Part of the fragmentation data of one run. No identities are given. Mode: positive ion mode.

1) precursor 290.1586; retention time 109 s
major: 290.1600 | moderate: 85.0271 111.0428 231.0868 | minor: 106.0472 129.0501 132.0950 143.0778 147.0716 161.9007 170.0447 172.9702 183.0415 185.0791 188.0925 191.9825 213.0718 232.0813 242.9095 273.1595 275.1827

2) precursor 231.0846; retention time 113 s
major: 231.0855 | moderate: 85.0269 165.1008 221.0335 | minor: 84.0854 125.0969 127.9554 129.0539 139.0016 156.0289 158.9862 159.0213 173.0784 195.0649 197.0818 202.9139 207.0205 208.0531 213.1192

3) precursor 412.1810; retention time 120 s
major: 187.1102 | moderate: 169.0607 226.0734 244.1302 295.1370 323.1319 367.0946 394.1753 412.1822 | minor: 99.9861 112.0754 127.0855 167.0790 175.1453 188.1023 195.1131 201.0368 212.0952 220.8606 224.0496 244.9148 247.0565 249.8930 252.1292 287.0883 303.0739 307.0638 309.1568 317.0666 321.0005 323.1060 329.1087 333.6516 351.1634 360.1877 375.1559

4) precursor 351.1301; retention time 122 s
major: 106.0643 193.0964 | moderate: 148.0732 176.0704 194.1003 264.0981 292.0912 351.1264 | minor: 91.0521 120.0772 121.0992 133.0658 134.0601 151.0695 159.0360 169.0202 177.0713 178.9801 181.7918 192.0564 195.1044 224.0279 232.0829 237.0983 243.0089 251.0939 266.1038 278.9043 291.0955 297.1326 302.1680 305.0360 316.0709 319.8616 330.1128 349.1938

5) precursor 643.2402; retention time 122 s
major: 643.2471 | moderate: 462.0664 599.1596 | minor: 127.0420 162.0615 164.0377 186.0709 189.0880 195.1153 203.0911 220.0439 224.0579 270.0782 322.8145 329.8822 330.0963 347.1152 375.1236 389.0728 396.1181 405.0439 407.9687 451.1551 452.2151 453.2279 458.6936 461.5314 473.1219 481.1835 488.0497 500.1260 567.2197 578.5472 582.2089 597.1937 640.2275

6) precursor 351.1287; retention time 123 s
major: 106.0639 193.0967 | moderate: 148.0740 176.0688 264.0963 351.1250 | minor: 87.0541 91.0539 113.0375 114.0905 116.0331 118.0692 120.0769 132.0419 133.0587 138.0948 149.0777 177.1034 182.0226 194.0943 200.1097 210.8500 220.1120 221.1011 228.0693 249.0580 269.0525 276.0167 280.1183 292.0953 318.7375 325.0355 326.1570 334.1879 341.0215 349.1870

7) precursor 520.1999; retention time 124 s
major: 520.2018 | moderate: 419.1550 458.2072 459.2005 492.1366 | minor: 116.0688 120.0853 127.0890 186.0698 188.0661 203.0945 225.0075 247.0699 254.0515 278.1021 299.8499 308.1113 309.1207 310.1099 319.0681 321.0284 348.1699 375.1237 387.1147 394.0349 425.0229 430.2245 453.1005 453.1492 456.0348 467.0263 474.1878 491.0397 491.4799 504.9115 517.1960

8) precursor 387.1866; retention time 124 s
major: 215.1380 369.1777 387.1865 | moderate: 120.0751 143.0098 145.0309 152.0130 152.0507 169.1312 173.0579 173.0916 187.1078 190.0203 194.0992 199.0797 216.1425 221.0450 227.1288 270.1039 272.1477 277.0416 279.1162 302.0768 323.1756 354.6968 355.6576 | minor: 143.9980 145.0629 224.1003 242.9726 253.0963 254.9963 313.0296 328.0930 331.0996 379.1364

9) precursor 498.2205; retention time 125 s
major: 127.0824 225.0862 256.1285 274.1382 498.2175 | moderate: 84.0426 86.0934 155.0809 168.0412 174.9921 186.0744 197.0978 199.1079 217.1157 218.0146 226.0918 257.1343 262.1283 264.0986 267.0569 275.1462 286.0726 287.0380 290.0290 301.1236 351.1588 352.1539 381.1105 383.1912 412.1766 425.1511 451.0088 480.2016 | minor: 116.0665 207.0755 249.9525

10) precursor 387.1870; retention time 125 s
major: 215.1389 387.1860 | moderate: 115.0487 235.1003 252.1046 272.1585 335.1000 341.1883 351.1693 369.1728 370.1777 | minor: 137.0009 169.1301 173.0893 186.0087 200.0506 216.1411 221.1113 224.1031 225.0933 227.0440 227.0972 236.1273 241.0363 267.0637 270.1028 274.0934 301.0916 314.1111 315.1172 317.0903 323.1657 327.0821 328.1071 351.1279 355.1770

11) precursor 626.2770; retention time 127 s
major: 623.0306 626.2778 | moderate: 187.1075 454.2307 624.0327 | minor: 141.1045 158.9961 208.9646 211.1085 212.9129 228.1300 243.9485 245.9383 247.9323 248.9165 267.9466 269.9359 270.9404 286.1377 311.9455 331.9606 331.9860 351.9571 357.1809 394.9713 413.9769 440.1910 455.2370 477.9897 478.9975 541.0059 559.0219 622.0359 622.9727 623.2280 624.3052

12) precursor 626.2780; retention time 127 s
major: 623.0321 626.2789 | moderate: 187.1080 245.9398 270.1104 357.1729 454.2295 541.0114 624.0308 | minor: 127.0852 146.0583 155.0789 171.0760 185.9499 206.9636 212.1075 229.9737 245.1301 246.9231 247.9301 248.1163 267.9422 268.1298 270.0006 287.9473 288.9463 289.9399 331.9541 402.0539 440.1757 441.1771 455.2354 455.9892 477.9905 608.2755 622.0322

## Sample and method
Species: Homo sapiens
Instrument: maXis impact HD
Sample: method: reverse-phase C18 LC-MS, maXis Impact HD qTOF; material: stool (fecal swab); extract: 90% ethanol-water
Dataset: American Gut Phase 1 - Metabolomics
Repository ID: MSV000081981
